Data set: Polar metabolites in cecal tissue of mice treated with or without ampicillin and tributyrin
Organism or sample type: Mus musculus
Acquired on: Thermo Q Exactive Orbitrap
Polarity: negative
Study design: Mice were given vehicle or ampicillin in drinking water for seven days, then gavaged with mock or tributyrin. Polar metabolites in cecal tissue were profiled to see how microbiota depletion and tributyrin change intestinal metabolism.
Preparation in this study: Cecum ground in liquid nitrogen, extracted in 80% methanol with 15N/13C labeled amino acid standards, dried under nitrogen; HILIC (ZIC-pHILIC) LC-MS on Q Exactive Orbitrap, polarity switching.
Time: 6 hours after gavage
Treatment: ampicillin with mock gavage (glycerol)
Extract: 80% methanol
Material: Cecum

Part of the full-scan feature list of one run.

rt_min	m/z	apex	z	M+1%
8.38	140.047	4.4e4	-	-
8.38	119.061	4.4e4	-	-
8.38	152.046	4.2e4	-	-
8.38	234.956	4.2e4	-	-
8.38	123.020	4.1e4	-	-
8.38	104.026	4.0e4	-	-
8.38	200.094	3.9e4	-	-
8.39	592.226	8.7e4	1	33
8.39	637.142	5.8e4	1	32
8.42	91.030	2.9e5	-	-
8.42	111.009	2.7e5	-	-
8.42	136.052	1.9e5	-	-
8.42	122.036	1.6e5	-	-
8.42	61.008	1.6e5	-	-
8.42	66.010	1.5e5	-	-
8.42	147.068	1.4e5	-	-
8.42	108.020	1.3e5	-	-
8.42	105.046	1.1e5	-	-
8.42	138.067	1.0e5	-	-
8.42	108.057	9.7e4	-	-
8.42	149.047	9.3e4	-	-
8.42	295.609	6.8e4	-	-
8.42	98.036	6.4e4	-	-
8.42	67.030	5.9e4	-	-
8.42	185.083	4.1e4	-	-
8.42	94.041	4.0e4	-	-
8.42	97.004	3.3e4	-	-
8.45	253.051	3.3e5	1	17
8.45	193.072	1.5e5	-	-
8.45	173.083	1.1e5	-	-
8.45	144.057	8.1e4	-	-
8.45	121.041	5.8e4	-	-
8.45	187.062	5.5e4	-	-
8.45	94.005	5.3e4	-	-
8.45	112.040	4.6e4	-	-
8.45	393.084	4.3e4	-	-
8.45	94.030	3.5e4	-	-
8.45	183.067	3.3e4	-	-
8.48	71.014	3.7e5	-	-
8.48	239.077	2.5e5	1	9
